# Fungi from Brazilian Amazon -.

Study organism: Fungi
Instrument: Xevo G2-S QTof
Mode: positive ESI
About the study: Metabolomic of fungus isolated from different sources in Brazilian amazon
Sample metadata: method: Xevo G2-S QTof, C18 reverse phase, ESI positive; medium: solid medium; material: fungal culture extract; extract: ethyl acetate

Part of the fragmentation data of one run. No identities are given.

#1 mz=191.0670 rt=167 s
top (50-100%): [191.0670]
high (20-50%): [149.0569, 163.0729]
low (0-5%): [150.0608, 164.0768, 175.0348, 177.0527]

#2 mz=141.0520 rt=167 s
top (50-100%): [121.0648, 135.0804]
high (20-50%): [102.0357, 103.0535, 117.0697, 131.0485]
mid (5-20%): [101.0715, 102.1197, 114.0442, 114.8734, 116.0585, 118.0726, 122.0703, 130.0375]

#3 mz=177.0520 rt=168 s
top (50-100%): [177.0538]
mid (5-20%): [149.0588]
low (0-5%): [102.0336, 106.9896, 111.0381, 121.0651, 139.9666, 142.0277, 148.0489, 158.0009, 158.9622, 159.0044, 161.0598, 165.0311]

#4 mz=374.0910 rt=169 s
top (50-100%): [121.0653, 149.0618, 177.0562, 257.0140]
high (20-50%): [103.0551, 115.0563, 148.0533, 175.0405, 203.0020, 215.0024, 230.9982, 239.0043]
mid (5-20%): [135.0811, 201.0568]

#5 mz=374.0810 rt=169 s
top (50-100%): [256.0523]
high (20-50%): [265.0577, 335.9999, 337.0064]
mid (5-20%): [237.0788, 247.0496, 258.0664, 264.0382, 292.9785, 317.9875, 354.0126]

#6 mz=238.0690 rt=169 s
top (50-100%): [177.0572, 178.0606]
high (20-50%): [149.0611, 150.0644, 163.0769, 191.0729]
mid (5-20%): [121.0662, 135.0825, 136.0858, 148.0541, 164.0797, 192.0762, 201.0569, 202.0599]

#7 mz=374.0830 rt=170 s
top (50-100%): [374.0824]
mid (5-20%): [256.0478]
low (0-5%): [103.0538, 115.0552, 247.0459, 257.0524, 264.0352, 265.0537, 335.9922, 336.9972, 337.0070, 354.0042]

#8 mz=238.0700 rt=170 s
top (50-100%): [177.0531, 178.0571]
high (20-50%): [149.0586, 150.0615, 163.0736, 164.0775, 191.0680, 192.0720]
mid (5-20%): [121.0641, 122.0659, 135.0801, 148.0500, 201.0520, 202.0560]

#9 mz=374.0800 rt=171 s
top (50-100%): [247.0419, 256.0473]
high (20-50%): [177.0530, 238.0370, 275.0215]
mid (5-20%): [191.0684, 217.0320, 219.0646, 224.0378, 226.0374, 257.0109, 265.0526, 292.9711, 293.0312]

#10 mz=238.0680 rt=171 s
top (50-100%): [121.0639, 148.0502, 149.0563]
high (20-50%): [103.0534, 115.0543, 116.0570, 117.0692, 122.0671, 135.0803, 145.0631, 150.0620, 162.0653, 163.0723, 177.0537]

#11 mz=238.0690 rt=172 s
top (50-100%): [177.0545]
high (20-50%): [178.0578, 191.0701, 219.0651]
mid (5-20%): [149.0594, 163.0750, 192.0736, 201.0542, 220.0680]
low (0-5%): [202.0589]

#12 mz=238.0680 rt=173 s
top (50-100%): [177.0528, 178.0560]
high (20-50%): [191.0682, 219.0625]
mid (5-20%): [149.0568, 163.0731, 192.0715, 201.0501, 202.0555, 220.0653]
low (0-5%): [195.0628]

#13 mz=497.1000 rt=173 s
top (50-100%): [391.0735, 419.0670, 461.0773]
high (20-50%): [377.0584, 420.0708, 433.0838, 437.0798]
mid (5-20%): [261.0335, 279.0397, 390.0666, 392.0780, 405.0875, 432.0744, 462.0826]

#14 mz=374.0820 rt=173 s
top (50-100%): [374.0822]
mid (5-20%): [256.0487, 335.9907]
low (0-5%): [115.0530, 237.0752, 251.0909, 263.0547, 264.0364, 265.0517, 292.9743, 335.0439, 336.9971, 337.0078, 353.9974]

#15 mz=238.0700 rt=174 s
top (50-100%): [177.0546, 178.0579]
high (20-50%): [121.0648, 149.0584, 150.0621, 163.0744, 164.0786, 191.0692, 192.0728]
mid (5-20%): [135.0791, 136.0826, 148.0499, 201.0549, 202.0571]

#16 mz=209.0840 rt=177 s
top (50-100%): [102.0350, 115.0559, 120.0261, 125.9883, 149.0623]
high (20-50%): [102.0160, 110.0218, 135.0823, 143.0428, 148.0536, 158.0063, 163.0778, 191.0711, 207.0678]

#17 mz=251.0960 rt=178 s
top (50-100%): [177.0563, 251.0940]
high (20-50%): [219.0673]
mid (5-20%): [178.0603, 191.0725, 207.0693, 220.0706, 235.0610]

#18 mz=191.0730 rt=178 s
top (50-100%): [135.0830, 149.0624, 163.0774, 191.0728]
high (20-50%): [117.0714, 145.0662, 148.0548, 149.0560]
mid (5-20%): [103.0547, 107.0880, 121.0645, 135.0440, 161.0586, 189.0585]

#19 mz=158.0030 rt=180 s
top (50-100%): [106.9933]
high (20-50%): [125.0034, 158.0038]
mid (5-20%): [130.0103]
low (0-5%): [116.9760, 137.0388]

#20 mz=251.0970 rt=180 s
top (50-100%): [121.0675, 177.0585]
high (20-50%): [103.0563, 120.0265, 131.0520, 149.0626]
mid (5-20%): [115.0571, 117.0723, 125.9892, 130.0103, 135.0827, 148.0550, 158.0049, 178.0613]

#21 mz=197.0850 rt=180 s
top (50-100%): [155.0724, 158.0045, 197.0837]
mid (5-20%): [106.9924, 125.0251, 153.0930, 156.0758, 158.9630, 181.0870]
low (0-5%): [125.0975]

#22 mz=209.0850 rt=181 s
top (50-100%): [163.0770]
high (20-50%): [135.0822, 145.0671, 148.0536, 149.0612, 173.0626, 191.0731]
mid (5-20%): [117.0711, 121.0663, 125.0240, 150.0642, 155.0730, 164.0807, 209.0823]

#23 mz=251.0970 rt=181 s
top (50-100%): [103.0562, 110.0215, 120.0249]
high (20-50%): [102.0142, 102.0351, 115.0544, 119.0505, 121.0687, 125.9886, 130.0108, 147.0462, 148.0541, 149.0614, 158.0044]

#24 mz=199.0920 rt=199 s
top (50-100%): [158.0023, 199.0960]
high (20-50%): [158.9606, 181.0852]
mid (5-20%): [106.9922, 125.0230, 125.0589, 125.0958, 149.0592, 153.0910, 155.0699]
low (0-5%): [114.9709, 139.0739, 159.0029]

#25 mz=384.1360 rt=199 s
top (50-100%): [384.1412]
mid (5-20%): [342.0945]
low (0-5%): [125.0575, 151.0745, 158.0018, 200.0928, 201.0549, 208.0661, 227.0896, 281.0052, 321.1539, 325.1177, 330.0821, 343.0969]

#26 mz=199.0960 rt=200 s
top (50-100%): [158.0039, 199.0981]
high (20-50%): [153.0918, 158.9632, 181.0873]
mid (5-20%): [106.9931, 125.0236, 125.0614, 139.0758, 149.0583, 155.0707, 176.0170]
low (0-5%): [114.9728, 183.0675]

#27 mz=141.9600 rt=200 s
top (50-100%): [102.0132, 120.0261]
mid (5-20%): [100.9590, 106.9907, 107.9494, 121.0199, 125.0246, 125.0611, 125.0965, 127.9774, 139.0686, 139.0818]
low (0-5%): [104.0079, 109.0706]

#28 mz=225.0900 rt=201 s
top (50-100%): [186.9576]
high (20-50%): [151.0740, 163.9397, 167.0699, 179.0699, 181.0882, 183.0661, 207.0675]
mid (5-20%): [142.9616, 163.0747, 165.0505, 169.0542, 169.0858, 209.0410]

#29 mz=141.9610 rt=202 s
top (50-100%): [102.0334]
mid (5-20%): [104.0311, 111.0389, 123.0495]

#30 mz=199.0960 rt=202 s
top (50-100%): [106.9917]
high (20-50%): [125.0219, 125.0579, 125.0942]
mid (5-20%): [111.0796, 116.9736, 121.0642, 125.0004, 135.9431, 139.0370, 139.0738, 149.0596, 157.9982, 181.0828]

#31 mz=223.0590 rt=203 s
top (50-100%): [141.0536, 183.0643]
mid (5-20%): [105.0321, 107.0478, 109.0274, 109.0632, 113.0589, 123.0433, 125.0231, 126.0298, 135.0438, 137.0590]
low (0-5%): [127.0747, 140.0450]

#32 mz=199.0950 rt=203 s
top (50-100%): [158.0015, 199.0948]
high (20-50%): [149.0577, 153.0893, 181.0836]
mid (5-20%): [106.9903, 125.0216, 125.0954, 139.0750, 155.0679, 158.9593]
low (0-5%): [125.0574, 176.0130, 182.0877]

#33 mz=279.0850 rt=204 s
top (50-100%): [177.0536]
high (20-50%): [191.0691]
mid (5-20%): [149.0580, 163.0739, 178.0583]
low (0-5%): [219.0633]

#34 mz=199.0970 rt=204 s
top (50-100%): [158.0007, 199.0939]
high (20-50%): [149.0576, 153.0885, 181.0834]
mid (5-20%): [106.9892, 125.0212, 125.0943, 155.0682, 158.9592]
low (0-5%): [125.0572, 154.0933, 159.0024, 182.0870]

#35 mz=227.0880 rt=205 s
top (50-100%): [102.0120, 102.0323, 110.0178, 120.0218, 125.9845, 130.0059, 141.0518, 151.0735]
high (20-50%): [109.0252, 109.0616, 111.0174, 125.0186, 183.0622, 227.0874]

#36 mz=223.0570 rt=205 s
top (50-100%): [183.0618, 223.0561]
mid (5-20%): [125.0209, 147.0413, 179.0670, 205.0449, 207.0607]
low (0-5%): [151.0742, 169.0096, 181.0456]

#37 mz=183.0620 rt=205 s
top (50-100%): [141.0517]
high (20-50%): [113.9609, 126.0327, 183.0612]
mid (5-20%): [109.0627, 113.0564, 123.0396, 125.0195, 131.9721, 137.0583, 142.0572, 155.0647]
low (0-5%): [127.0343, 142.0510]

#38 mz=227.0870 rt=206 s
top (50-100%): [227.0893]
mid (5-20%): [183.0631]
low (0-5%): [141.0524, 151.0730, 184.0658]

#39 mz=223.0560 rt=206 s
top (50-100%): [183.0630]
high (20-50%): [141.0527]
mid (5-20%): [105.0323, 125.0219, 137.0578]
low (0-5%): [181.0462]

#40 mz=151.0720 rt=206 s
top (50-100%): [141.0527]
high (20-50%): [107.0473, 108.0571, 125.0209]
mid (5-20%): [105.0304, 111.0465, 115.9409, 123.0464, 123.0775, 125.0621, 126.0225, 137.0573, 147.0430, 151.0720]

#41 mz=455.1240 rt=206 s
top (50-100%): [455.1283]
mid (5-20%): [437.1177]
low (0-5%): [209.0790, 227.0837, 228.0959, 343.0840, 344.1129, 377.0972, 419.1047, 438.1208, 439.1207]

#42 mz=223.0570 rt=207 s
top (50-100%): [141.0532]
high (20-50%): [183.0634]
mid (5-20%): [105.0320, 107.0475, 109.0268, 109.0638, 113.0591, 123.0425, 125.0226, 125.0574, 126.0293, 137.0582]
low (0-5%): [147.0419, 165.0514]

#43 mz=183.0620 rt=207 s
top (50-100%): [183.0639]
mid (5-20%): [141.0540, 141.9569]
low (0-5%): [113.9617, 125.9852, 137.0590, 140.0279, 142.9596, 149.0308, 151.0316, 155.0688, 159.9690, 169.0114]

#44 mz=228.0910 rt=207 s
top (50-100%): [183.0637, 184.0667]
high (20-50%): [141.0537]
mid (5-20%): [137.0590, 142.0565, 185.0698, 228.0914]

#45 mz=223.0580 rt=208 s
top (50-100%): [183.0633, 205.0840, 223.0582]
high (20-50%): [163.0738, 177.0889]
mid (5-20%): [125.0228, 179.0679, 206.0875]
low (0-5%): [178.0921, 205.0469]

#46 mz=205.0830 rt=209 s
top (50-100%): [205.0830]
high (20-50%): [163.0726, 177.0883]
low (0-5%): [125.9830, 163.0360, 164.0757, 178.0913]

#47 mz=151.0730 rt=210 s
top (50-100%): [105.0693, 107.0448, 108.0525, 121.0979, 141.0483]
high (20-50%): [107.0834, 109.0603, 135.0739, 135.0812, 149.0919]
mid (5-20%): [105.0286, 113.0608, 129.0682, 145.0647]

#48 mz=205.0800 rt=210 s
top (50-100%): [205.0806]
high (20-50%): [163.0706, 177.0861]
low (0-5%): [125.9821, 151.0704, 164.0744, 178.0897]

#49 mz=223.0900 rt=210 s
top (50-100%): [163.0716, 177.0869]
high (20-50%): [183.0608]
mid (5-20%): [135.0771, 141.0513, 149.0924, 159.0762, 162.0634, 164.0754, 178.0899, 205.0810]
low (0-5%): [131.0818]

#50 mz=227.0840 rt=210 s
top (50-100%): [141.0519, 183.0614]
high (20-50%): [163.0723]
mid (5-20%): [107.0456, 109.0260, 109.0621, 113.0578, 123.0456, 126.0257, 135.0768, 137.0583, 142.0573]
low (0-5%): [137.0533, 177.0857]

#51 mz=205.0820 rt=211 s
top (50-100%): [163.0722]
high (20-50%): [135.0774, 149.0931, 162.0638, 177.0874]
mid (5-20%): [105.0678, 121.0988, 131.0826, 151.0725, 159.0770, 161.0558, 164.0757, 178.0914]
low (0-5%): [205.0822]

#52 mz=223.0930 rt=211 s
top (50-100%): [135.0784, 161.0571, 162.0640, 163.0724]
high (20-50%): [105.0680, 107.0838, 115.0523, 117.0678, 145.0622, 148.0492, 149.0939]
mid (5-20%): [116.0595, 121.0985, 177.0879]

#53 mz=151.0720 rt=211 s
top (50-100%): [105.0682, 115.0499]
high (20-50%): [107.0480, 107.0821, 117.0692, 121.0993, 135.0782, 141.0518, 142.9925, 145.0684]
mid (5-20%): [103.0530, 121.0948, 131.0822, 147.0429]

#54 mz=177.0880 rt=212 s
top (50-100%): [149.0935, 161.0567, 162.0641, 177.0869]
high (20-50%): [105.0681, 121.0630, 121.0991, 131.0821, 163.0709]
mid (5-20%): [103.0527, 116.0596, 145.0607, 150.0974, 159.0776]

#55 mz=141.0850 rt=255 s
top (50-100%): [102.0124, 120.0230]

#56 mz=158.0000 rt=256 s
top (50-100%): [102.0121, 102.0332, 110.0187, 111.0194, 120.0236, 125.9864, 158.0016]
high (20-50%): [106.9933, 111.0382, 112.0157, 130.0069, 141.0897]
mid (5-20%): [113.9644, 128.9511]

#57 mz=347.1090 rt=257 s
top (50-100%): [191.0675, 203.0674, 221.0781]
high (20-50%): [149.0575, 161.0570, 163.0720]
mid (5-20%): [164.0754, 192.0696, 204.0710, 209.0780, 222.0815, 329.0983]
low (0-5%): [139.0365, 150.0580]

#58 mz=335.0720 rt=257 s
top (50-100%): [161.0567, 175.0735, 203.0692, 221.0773, 229.0457]
high (20-50%): [137.0233, 149.0208, 151.0749, 165.0899, 193.0818, 201.0515, 230.0524, 231.0626, 258.0429]

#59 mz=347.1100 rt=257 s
top (50-100%): [102.0323, 149.0571, 161.0573]
high (20-50%): [110.0178, 120.0229, 121.0624, 130.0061, 135.0777, 163.0731, 175.0725]
mid (5-20%): [111.0179, 125.9835, 151.0733, 160.0492]

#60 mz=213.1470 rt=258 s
top (50-100%): [165.1239, 213.1439]
high (20-50%): [139.0720, 183.1342, 195.1346]
mid (5-20%): [105.0669, 107.0832, 111.0771, 121.0988, 129.0883, 147.1129, 149.1289, 159.1125, 177.1236]

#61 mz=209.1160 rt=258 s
top (50-100%): [151.0725, 163.1090, 173.0929, 176.0800, 191.1023]
high (20-50%): [109.0631, 119.0828, 135.0770, 139.0721, 145.0982, 152.0789]
mid (5-20%): [135.1167, 149.0958, 158.0696]

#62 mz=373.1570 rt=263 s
top (50-100%): [203.0648, 221.0746]
mid (5-20%): [204.0673, 222.0781, 355.1442, 373.1535]
low (0-5%): [161.0551, 223.0849]

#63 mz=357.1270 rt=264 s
top (50-100%): [149.0572, 163.0729, 177.0516]
high (20-50%): [102.0326, 191.0677, 221.0772]
mid (5-20%): [121.0628, 135.0781, 148.0498, 161.0600, 178.0551, 201.0502, 203.0663, 219.0629]

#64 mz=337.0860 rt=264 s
top (50-100%): [337.0886]
high (20-50%): [298.0081, 319.0768]
mid (5-20%): [207.0585, 255.0433, 277.0648, 277.1366, 287.0487, 296.0828, 301.0673, 317.0846, 319.1278, 319.1494, 321.1683]

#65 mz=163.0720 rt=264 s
top (50-100%): [135.0785]
high (20-50%): [105.0682, 107.0502, 107.0835, 109.0606, 109.0943, 115.0561, 119.0858, 137.0549, 140.9803, 142.9651, 149.0537]
mid (5-20%): [101.9393, 113.0360]

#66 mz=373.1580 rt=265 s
top (50-100%): [221.0798]
high (20-50%): [161.0585, 203.0688]
mid (5-20%): [102.0110, 102.0338, 110.0182, 111.0200, 120.0221, 133.0643, 151.0754, 163.0742, 175.0749, 193.0844, 222.0836]

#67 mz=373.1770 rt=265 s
top (50-100%): [161.0576]
high (20-50%): [133.0636, 160.0504, 175.0731, 221.0786]
mid (5-20%): [105.0693, 135.0792, 151.0726, 159.0790, 162.0619, 163.0747, 203.0697]
low (0-5%): [157.0643, 203.0620]

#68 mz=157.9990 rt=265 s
top (50-100%): [106.9901]
high (20-50%): [157.9993]
mid (5-20%): [116.9758, 124.9993, 130.0055]
low (0-5%): [133.0634]

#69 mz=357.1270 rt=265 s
top (50-100%): [221.0775]
high (20-50%): [177.0521, 203.0672, 219.0617, 357.1273]
mid (5-20%): [191.0675, 259.0928, 339.1180]
low (0-5%): [106.9904, 163.0715, 178.0536]

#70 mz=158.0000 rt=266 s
top (50-100%): [102.0321, 110.0179, 120.0215]
high (20-50%): [102.0116, 111.0179, 111.0376, 115.0534, 125.9833, 130.0052]
mid (5-20%): [105.0677, 127.0521, 128.9510, 141.9585, 143.0361]

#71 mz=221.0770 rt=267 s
top (50-100%): [203.0674, 221.0778]
high (20-50%): [193.0828]
mid (5-20%): [105.0681, 121.0626, 147.0779, 149.0932, 151.0718, 160.0497, 161.0562, 162.0645, 175.0726, 204.0710, 206.0542]

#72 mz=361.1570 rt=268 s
top (50-100%): [221.0785]
high (20-50%): [161.0571, 203.0682]
mid (5-20%): [133.0628, 160.0491, 175.0728, 178.0596, 193.0840, 204.0710, 222.0813]
low (0-5%): [151.0733]

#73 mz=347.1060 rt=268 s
top (50-100%): [149.0591, 151.0744, 160.0509, 161.0576, 163.0734, 221.0764]
high (20-50%): [105.0685, 123.0792, 135.0785, 145.0635, 148.0488, 173.0568]
mid (5-20%): [117.0676, 191.0674]

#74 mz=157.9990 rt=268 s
top (50-100%): [106.9908]
high (20-50%): [105.0677]
mid (5-20%): [103.0535, 115.0543, 116.9794, 120.0210, 129.0694, 131.0480, 131.0828, 133.0623, 133.1007, 142.0737, 144.0567, 145.0645]

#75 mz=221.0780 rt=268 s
top (50-100%): [203.0684]
high (20-50%): [102.0321, 111.0195, 121.0633, 132.0551, 147.0778, 160.0516, 161.0565]
mid (5-20%): [105.0681, 110.0175, 117.0670, 119.0843, 120.0218, 175.0737]

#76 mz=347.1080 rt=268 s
top (50-100%): [149.0586, 151.0737, 161.0571, 163.0733]
high (20-50%): [135.0797, 145.0628, 148.0495, 160.0491, 175.0724, 193.0835, 221.0756]
mid (5-20%): [117.0696, 123.0800, 173.0591]

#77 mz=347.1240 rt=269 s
top (50-100%): [221.0799]
high (20-50%): [209.0802, 309.0535]
mid (5-20%): [210.0825, 222.0835, 327.0634]
low (0-5%): [329.0990, 331.1192]

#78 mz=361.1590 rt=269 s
top (50-100%): [221.0806]
high (20-50%): [203.0697]
mid (5-20%): [222.0831, 259.0961]
low (0-5%): [161.0606]

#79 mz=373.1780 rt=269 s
top (50-100%): [221.0800]
high (20-50%): [151.0744, 193.0851]
mid (5-20%): [152.0807, 161.0584, 175.0734, 203.0699, 222.0833]
low (0-5%): [149.0582, 160.0508, 163.0735, 221.0438]

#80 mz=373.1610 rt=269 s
top (50-100%): [151.0747]
high (20-50%): [160.0510, 161.0587, 175.0748, 193.0852, 221.0798]
mid (5-20%): [102.0333, 105.0689, 110.0193, 133.0639, 149.0589, 152.0797, 162.0628, 203.0685]

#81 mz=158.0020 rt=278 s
top (50-100%): [106.9915]
high (20-50%): [105.0695, 131.0491, 133.0617, 158.0014]
mid (5-20%): [102.0127, 103.0564, 115.0528, 116.9039, 120.0255, 129.0675, 132.0497, 144.0611, 148.9674]

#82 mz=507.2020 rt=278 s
top (50-100%): [417.0962]
high (20-50%): [163.0394, 418.0984, 457.1685, 507.2025]
mid (5-20%): [177.0542, 347.1252, 360.1364, 375.1182, 419.1111, 431.1118, 433.1263, 445.1236, 446.1301]

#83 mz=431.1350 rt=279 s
top (50-100%): [163.0740, 191.0720, 223.0597]
high (20-50%): [103.0534, 105.0341, 105.0690, 149.0573, 150.0701, 151.0758, 159.0465, 191.0350, 209.0821, 254.0955, 375.1624]

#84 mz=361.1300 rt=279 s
top (50-100%): [361.1301]
low (0-5%): [221.0747, 221.0868, 289.1127, 305.1364, 310.2591, 317.1387, 321.9768, 333.0748, 343.1184, 343.1563, 345.0879, 345.1310, 347.1518]

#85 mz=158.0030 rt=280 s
top (50-100%): [102.0333]
high (20-50%): [106.9918, 110.0200, 111.0198, 120.0236, 125.9866]
mid (5-20%): [102.0126, 111.0380, 115.0531, 125.0021, 128.9502, 130.0083, 143.0397, 158.0050]

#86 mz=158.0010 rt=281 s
top (50-100%): [102.0330, 110.0193, 111.0205, 120.0222]
high (20-50%): [102.0130, 111.0396, 111.9851, 112.0182, 125.9858, 128.9496, 130.0092, 143.0381, 158.0022]
mid (5-20%): [115.0555]

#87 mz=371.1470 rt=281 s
top (50-100%): [163.0748, 177.0542]
high (20-50%): [121.0644, 135.0799, 149.0588, 191.0694, 223.0966]
mid (5-20%): [151.0728, 152.0827, 178.0585, 190.0634, 192.0718, 205.0866, 219.0648]

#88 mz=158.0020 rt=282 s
top (50-100%): [106.9908]
high (20-50%): [133.0650]
mid (5-20%): [103.0552, 104.0592, 105.0725, 115.0571, 116.9750, 117.0668, 119.0807, 125.0035, 130.9678, 131.0490, 131.0840, 143.0795]

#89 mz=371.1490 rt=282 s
top (50-100%): [163.0746, 177.0533, 191.0683]
high (20-50%): [149.0592, 223.0967]
mid (5-20%): [121.0632, 135.0779, 152.0815, 177.0901, 178.0555, 192.0740, 205.0853, 219.0641, 268.0737]

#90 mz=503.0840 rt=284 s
top (50-100%): [203.0699]
high (20-50%): [205.0487]
mid (5-20%): [177.0542, 204.0727]
low (0-5%): [201.0539]

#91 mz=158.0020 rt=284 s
top (50-100%): [106.9912]
high (20-50%): [158.0018]
mid (5-20%): [125.0034]
low (0-5%): [124.9977, 130.0058, 135.9437]
